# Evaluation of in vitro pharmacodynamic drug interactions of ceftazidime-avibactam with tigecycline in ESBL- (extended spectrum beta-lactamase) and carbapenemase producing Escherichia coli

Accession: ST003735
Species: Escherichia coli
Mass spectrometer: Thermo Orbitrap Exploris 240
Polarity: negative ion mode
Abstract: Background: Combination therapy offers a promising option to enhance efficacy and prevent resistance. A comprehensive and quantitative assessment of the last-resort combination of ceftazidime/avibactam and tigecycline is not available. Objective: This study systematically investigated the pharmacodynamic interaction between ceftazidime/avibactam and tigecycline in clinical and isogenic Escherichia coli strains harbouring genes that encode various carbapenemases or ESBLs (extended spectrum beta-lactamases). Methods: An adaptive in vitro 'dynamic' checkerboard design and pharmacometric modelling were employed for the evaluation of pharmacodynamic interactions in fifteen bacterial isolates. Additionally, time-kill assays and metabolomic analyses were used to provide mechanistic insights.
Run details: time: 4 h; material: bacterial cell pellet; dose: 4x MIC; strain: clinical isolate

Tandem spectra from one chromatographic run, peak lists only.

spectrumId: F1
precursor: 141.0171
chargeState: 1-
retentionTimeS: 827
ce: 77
masses: [59.0140]
heights: [1000]

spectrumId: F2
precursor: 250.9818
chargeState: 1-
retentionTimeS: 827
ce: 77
masses: [61.7967,122.7361,134.1242,153.5868,172.6670]
heights: [759,819,722,1000,847]

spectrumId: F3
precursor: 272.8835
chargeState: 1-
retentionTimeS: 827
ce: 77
masses: [99.9262,104.8546,116.9286,254.8731,272.8838]
heights: [266,78,1000,81,123]

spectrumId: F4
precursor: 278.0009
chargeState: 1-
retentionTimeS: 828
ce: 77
masses: [61.9885,111.9469,112.8388,234.2667]
heights: [1000,724,860,888]

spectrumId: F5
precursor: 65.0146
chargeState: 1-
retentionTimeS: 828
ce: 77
masses: [60.4822,65.0146]
heights: [47,1000]

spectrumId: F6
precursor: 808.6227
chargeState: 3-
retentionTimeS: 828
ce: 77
masses: [214.0714,694.6870,821.3317,872.7332,1888.5398]
heights: [1000,659,486,500,610]

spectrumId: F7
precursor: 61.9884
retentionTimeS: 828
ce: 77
masses: [45.9935,61.9885]
heights: [69,1000]

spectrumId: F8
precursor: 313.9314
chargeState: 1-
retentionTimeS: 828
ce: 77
masses: [61.9884,132.7473,147.3530]
heights: [1000,217,178]

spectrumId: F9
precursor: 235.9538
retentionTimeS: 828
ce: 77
masses: [59.0140,119.4995,180.7169,210.4232]
heights: [1000,497,559,706]

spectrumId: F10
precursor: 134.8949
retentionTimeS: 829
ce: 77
masses: [99.9261,130.9992,134.8949]
heights: [109,15,1000]

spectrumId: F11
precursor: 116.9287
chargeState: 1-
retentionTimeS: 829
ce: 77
masses: [73.0297,99.9259,116.9288]
heights: [131,385,1000]

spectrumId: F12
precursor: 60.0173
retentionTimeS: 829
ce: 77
masses: [59.0140,60.0173]
heights: [5,1000]

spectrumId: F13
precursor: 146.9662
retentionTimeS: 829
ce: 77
masses: [61.9885]
heights: [1000]

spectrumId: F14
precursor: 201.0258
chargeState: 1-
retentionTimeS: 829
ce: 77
masses: [59.0140,60.0295,68.1908,72.5907,78.5565,103.3702,117.6366]
heights: [1000,49,46,42,43,44,42]

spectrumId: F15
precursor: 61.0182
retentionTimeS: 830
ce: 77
masses: [61.0182]
heights: [1000]

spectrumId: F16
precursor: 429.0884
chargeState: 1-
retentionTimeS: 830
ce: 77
masses: [93.9263,128.0356,131.1432,143.0470,304.0620]
heights: [447,1000,407,594,858]

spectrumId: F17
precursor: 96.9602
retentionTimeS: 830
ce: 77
masses: [78.9593,79.9577,86.9431,96.9605]
heights: [1000,201,57,986]

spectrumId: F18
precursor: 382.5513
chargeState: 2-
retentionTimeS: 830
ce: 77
masses: [96.7370,119.2537,121.2141]
heights: [963,950,1000]

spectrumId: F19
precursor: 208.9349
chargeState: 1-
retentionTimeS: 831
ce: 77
masses: [48.9322,54.9435,68.0327,200.2412]
heights: [963,931,1000,972]

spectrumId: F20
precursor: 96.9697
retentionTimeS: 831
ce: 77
masses: [76.9704,78.9593,79.9576,96.9698]
heights: [60,1000,202,226]

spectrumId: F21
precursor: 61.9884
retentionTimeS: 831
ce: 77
masses: [45.9935,61.9885]
heights: [73,1000]

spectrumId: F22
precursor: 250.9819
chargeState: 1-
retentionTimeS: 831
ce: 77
masses: [57.5596,70.5476,71.1708,73.5630,91.5485,101.8042,166.9037]
heights: [1000,914,788,809,877,860,853]

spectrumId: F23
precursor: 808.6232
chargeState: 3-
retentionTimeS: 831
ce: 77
masses: [214.0713,265.4452,267.3081,440.1358,503.7532,616.5723,1877.3503,2176.9924]
heights: [1000,457,481,409,384,400,509,552]

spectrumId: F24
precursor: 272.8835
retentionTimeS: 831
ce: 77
masses: [65.3272,70.2977,86.6959,94.3381,99.9261,103.6156,116.9288,146.2705,258.9653]
heights: [86,78,85,104,373,82,1000,90,82]

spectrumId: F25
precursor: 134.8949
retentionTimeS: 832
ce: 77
masses: [43.2508,50.1158,55.8512,99.9258,134.8950]
heights: [14,13,17,110,1000]

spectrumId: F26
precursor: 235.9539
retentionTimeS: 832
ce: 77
masses: [50.0819,56.1039,58.2470,59.0139,95.3112]
heights: [406,460,415,1000,441]

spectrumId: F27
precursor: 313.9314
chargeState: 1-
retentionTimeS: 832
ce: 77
masses: [61.9885,85.0613,115.9738,212.1582]
heights: [1000,194,192,184]

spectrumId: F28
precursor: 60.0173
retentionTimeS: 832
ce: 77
masses: [60.0173]
heights: [1000]

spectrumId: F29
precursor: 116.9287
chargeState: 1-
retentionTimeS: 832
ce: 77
masses: [73.0298,99.9260,116.9288]
heights: [158,396,1000]

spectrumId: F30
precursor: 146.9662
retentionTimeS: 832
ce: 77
masses: [45.9935,61.9885,129.0205]
heights: [52,1000,65]
